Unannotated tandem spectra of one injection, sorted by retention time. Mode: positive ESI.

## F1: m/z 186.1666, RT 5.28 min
BEGIN PEAKS
[186.1672 100]
[142.1170 25]
[145.1223 20]
[146.0950 17]
[143.9976 15]
[129.0932 14]
[102.9243 14]
[129.0457 14]
[142.0625 14]
[128.9463 13]
[122.1035 12]
[165.9788 11]
[182.1575 11]
[170.7953 9]
END PEAKS

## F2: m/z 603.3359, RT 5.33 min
BEGIN PEAKS
[585.3389 100]
[397.2168 90]
[415.2286 75]
[227.1251 57]
[416.2299 56]
[601.3660 53]
[567.3120 51]
[181.1273 48]
[586.3277 48]
[254.1181 47]
[146.0876 44]
[317.2248 43]
[568.3057 42]
[601.3857 41]
END PEAKS

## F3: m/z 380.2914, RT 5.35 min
BEGIN PEAKS
[380.2890 100]
[156.0770 22]
[110.0687 20]
[362.2746 15]
[323.8598 12]
[137.0616 11]
[167.1012 10]
[333.7151 10]
[335.1455 10]
[119.0482 10]
[289.1825 10]
[227.1427 9]
[189.1345 9]
[263.0891 9]
END PEAKS

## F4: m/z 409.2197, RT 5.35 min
BEGIN PEAKS
[409.2195 100]
[407.2354 43]
[388.6917 37]
[407.3040 37]
[175.1482 35]
[323.2154 35]
[270.1703 33]
[370.6640 33]
[366.1183 32]
[333.1373 32]
[253.8741 30]
[363.0857 29]
[379.6844 29]
[211.1327 28]
END PEAKS

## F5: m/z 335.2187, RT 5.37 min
BEGIN PEAKS
[335.2182 100]
[333.1954 30]
[241.1159 19]
[202.9374 18]
[236.8150 17]
[223.0548 16]
[243.2035 15]
[265.1818 15]
[318.6587 15]
[151.0680 15]
[317.1754 15]
[324.8956 14]
[244.9915 11]
[293.7831 11]
END PEAKS

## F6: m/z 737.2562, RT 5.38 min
BEGIN PEAKS
[737.2588 100]
[733.4268 47]
[735.4454 42]
[309.1734 37]
[175.0375 34]
[702.3734 34]
[261.1074 33]
[273.0731 32]
[650.4150 32]
[259.1590 31]
[305.1413 31]
[313.2215 30]
[694.6779 30]
[663.6019 30]
END PEAKS

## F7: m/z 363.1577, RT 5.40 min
BEGIN PEAKS
[156.1766 100]
[211.0892 95]
[113.8955 91]
[160.0556 84]
[361.1839 84]
[242.1432 83]
[272.0117 83]
[185.0510 81]
[275.0037 79]
[270.9820 77]
[109.0646 75]
[320.2416 72]
[360.2544 72]
[234.9290 70]
END PEAKS

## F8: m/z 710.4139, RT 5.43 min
BEGIN PEAKS
[710.4042 100]
[366.2950 77]
[703.8829 63]
[365.1591 56]
[178.0548 53]
[207.0289 52]
[227.1666 51]
[491.3238 51]
[331.2327 50]
[367.3015 49]
[387.2371 49]
[415.2428 48]
[430.1157 48]
[274.2550 46]
END PEAKS

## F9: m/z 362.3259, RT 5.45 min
BEGIN PEAKS
[344.3132 100]
[139.1148 82]
[248.1978 74]
[344.2889 71]
[236.2118 70]
[235.1638 68]
[304.2134 67]
[272.9380 66]
[151.1192 64]
[345.3098 62]
[105.0346 58]
[165.1744 58]
[343.2751 57]
[121.1025 55]
END PEAKS

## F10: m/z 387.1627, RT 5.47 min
BEGIN PEAKS
[364.1470 100]
[323.1199 76]
[305.1076 73]
[365.1489 70]
[136.9227 59]
[306.1176 55]
[324.1201 49]
[153.1666 46]
[385.2670 40]
[222.1845 37]
[283.2963 37]
[201.1490 36]
[209.1763 36]
[233.2328 36]
END PEAKS

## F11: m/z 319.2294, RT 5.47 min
BEGIN PEAKS
[301.2220 100]
[195.0287 35]
[245.1937 29]
[94.0673 28]
[120.0752 27]
[105.0674 27]
[189.1124 26]
[117.0693 25]
[235.2065 24]
[282.2923 24]
[283.2126 24]
[287.1988 24]
[316.3298 23]
[207.1433 21]
END PEAKS

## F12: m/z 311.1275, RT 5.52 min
BEGIN PEAKS
[311.1285 100]
[142.9395 42]
[268.2610 30]
[297.0599 24]
[241.0139 21]
[160.9910 20]
[227.0795 19]
[129.0523 19]
[228.0312 19]
[294.2060 19]
[106.0325 18]
[231.2129 18]
[291.0670 18]
[122.1033 17]
END PEAKS

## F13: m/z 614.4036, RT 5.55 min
BEGIN PEAKS
[282.2769 100]
[300.2916 97]
[301.2871 35]
[345.0991 19]
[283.2829 18]
[353.2285 18]
[439.2440 18]
[136.0869 17]
[291.1757 17]
[301.3184 17]
[329.2722 17]
[528.2454 17]
[113.1427 16]
[303.1522 16]
END PEAKS

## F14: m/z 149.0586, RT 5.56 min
BEGIN PEAKS
[149.0597 100]
[133.9661 32]
[107.0701 32]
[116.1152 32]
[130.0060 26]
[130.0945 24]
[147.0934 23]
[145.0717 21]
[105.0314 18]
[132.0678 16]
[131.9306 14]
END PEAKS

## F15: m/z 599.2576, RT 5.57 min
BEGIN PEAKS
[599.2630 100]
[213.1152 83]
[337.2799 73]
[311.1277 71]
[578.3719 68]
[176.1186 63]
[217.1142 62]
[265.2625 59]
[407.2071 58]
[271.9557 56]
[239.9090 54]
[142.9366 52]
[561.3542 52]
[283.1490 51]
END PEAKS

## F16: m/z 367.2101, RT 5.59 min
BEGIN PEAKS
[367.2074 100]
[365.2412 38]
[331.2614 29]
[179.9879 24]
[231.1796 24]
[124.0773 22]
[365.1385 22]
[305.2209 21]
[348.3305 21]
[306.1117 20]
[338.3370 18]
[209.1158 17]
[108.9960 17]
[259.2100 17]
END PEAKS

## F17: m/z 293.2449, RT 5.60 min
BEGIN PEAKS
[293.2468 100]
[160.1342 74]
[220.1039 47]
[252.1990 43]
[277.2115 43]
[141.1268 41]
[196.1643 39]
[169.0698 38]
[124.0751 34]
[206.1248 32]
[207.2063 32]
[111.9434 28]
[265.1750 23]
[109.0604 9]
END PEAKS

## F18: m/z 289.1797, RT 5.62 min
BEGIN PEAKS
[229.1084 100]
[217.0849 71]
[165.1336 69]
[286.9696 64]
[270.2714 61]
[228.1665 60]
[229.0181 59]
[189.1261 57]
[287.1618 57]
[273.2209 50]
[158.1126 47]
[255.0580 46]
[231.0737 43]
[110.9684 41]
END PEAKS

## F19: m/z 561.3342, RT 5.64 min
BEGIN PEAKS
[179.1053 100]
[245.1388 84]
[183.0960 77]
[309.1873 76]
[541.3447 75]
[375.2799 61]
[449.2487 61]
[268.0870 60]
[371.2656 60]
[174.0331 58]
[161.0947 56]
[353.3035 56]
[405.2738 56]
[485.2591 55]
END PEAKS

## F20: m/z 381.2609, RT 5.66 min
BEGIN PEAKS
[381.2561 100]
[379.2446 63]
[362.2856 41]
[344.2272 35]
[121.9692 32]
[213.1530 27]
[359.6765 27]
[125.0614 26]
[297.1389 26]
[263.1114 25]
[137.1267 24]
[281.1967 23]
[124.0375 22]
[325.2507 21]
END PEAKS

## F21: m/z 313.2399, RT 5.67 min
BEGIN PEAKS
[246.8077 100]
[311.1255 97]
[269.1438 94]
[268.2714 92]
[135.0811 88]
[220.1099 88]
[109.0625 80]
[149.0930 77]
[206.0820 77]
[279.2444 75]
[259.2101 71]
[150.1398 69]
[237.0661 68]
[245.0723 62]
END PEAKS

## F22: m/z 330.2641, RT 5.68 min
BEGIN PEAKS
[106.0483 100]
[225.2280 61]
[132.9361 55]
[300.0310 54]
[249.1833 52]
[112.0824 48]
[264.0710 48]
[149.0054 47]
[282.1719 45]
[290.1644 44]
[185.0725 43]
[214.9991 43]
[107.0453 39]
[315.2816 38]
END PEAKS

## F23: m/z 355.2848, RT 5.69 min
BEGIN PEAKS
[313.1843 100]
[245.2218 70]
[297.1862 68]
[353.3070 62]
[116.9681 60]
[313.1401 58]
[259.2099 57]
[111.0753 55]
[264.2424 54]
[129.0659 53]
[298.2067 52]
[297.1979 51]
[212.2038 47]
[263.2236 47]
END PEAKS

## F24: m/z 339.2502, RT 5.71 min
BEGIN PEAKS
[279.1916 100]
[339.2496 62]
[108.1002 40]
[337.1082 38]
[293.2187 34]
[323.1684 32]
[133.1009 30]
[197.0462 29]
[337.1592 29]
[151.1461 28]
[149.0054 26]
[213.1006 26]
[280.0751 25]
[130.9608 22]
END PEAKS

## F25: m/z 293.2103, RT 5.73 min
BEGIN PEAKS
[293.2088 100]
[160.1358 41]
[223.1301 39]
[139.1125 31]
[275.1978 29]
[135.0025 28]
[273.2251 27]
[147.0857 26]
[148.9229 26]
[112.0256 25]
[152.1094 24]
[161.1379 24]
[212.1024 23]
[249.1583 23]
END PEAKS

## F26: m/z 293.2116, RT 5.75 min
BEGIN PEAKS
[293.2114 100]
[275.1962 46]
[273.2130 35]
[291.1902 34]
[160.1321 32]
[164.0969 29]
[102.0940 24]
[276.2130 23]
[105.0492 23]
[236.1447 23]
[277.2237 23]
[161.0940 22]
[202.1355 20]
[230.0977 20]
END PEAKS

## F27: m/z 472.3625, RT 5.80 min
BEGIN PEAKS
[472.3636 100]
[236.1499 22]
[133.1060 12]
[227.1305 11]
[313.2565 10]
[213.1094 10]
[160.1235 10]
[243.2841 10]
[153.0214 9]
[408.7669 9]
[211.0978 9]
[329.2072 9]
[454.3557 9]
[460.4840 9]
END PEAKS

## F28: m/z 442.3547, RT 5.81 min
BEGIN PEAKS
[442.3538 100]
[428.7462 34]
[422.7711 27]
[440.2582 27]
[247.0704 27]
[364.1821 27]
[426.3201 27]
[313.9861 26]
[213.1504 25]
[379.1885 25]
[298.1656 25]
[427.2968 25]
[321.8783 24]
[440.4211 23]
END PEAKS

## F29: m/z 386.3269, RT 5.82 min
BEGIN PEAKS
[386.3256 100]
[269.2453 14]
[356.1860 10]
[262.3275 9]
[315.2181 9]
[201.1604 8]
[328.2582 8]
[383.0771 8]
[212.0531 8]
[364.1973 8]
[310.2485 8]
[382.4035 8]
[171.0111 7]
[283.1859 7]
END PEAKS

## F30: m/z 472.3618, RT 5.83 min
BEGIN PEAKS
[472.3588 100]
[236.1485 41]
[470.3442 13]
[323.0827 13]
[451.1235 11]
[238.0815 11]
[164.9239 10]
[95.0485 9]
[125.0636 9]
[453.8202 9]
[425.2464 9]
[291.1893 8]
[133.0830 8]
[267.1590 8]
END PEAKS

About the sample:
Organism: Homo sapiens
Mass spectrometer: maXis
This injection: clinical group: healthy; method: electrospray ionization (positive), C18 reverse phase, maXis Impact; extract: ethanol-water (1:1); material: skin swab
Project: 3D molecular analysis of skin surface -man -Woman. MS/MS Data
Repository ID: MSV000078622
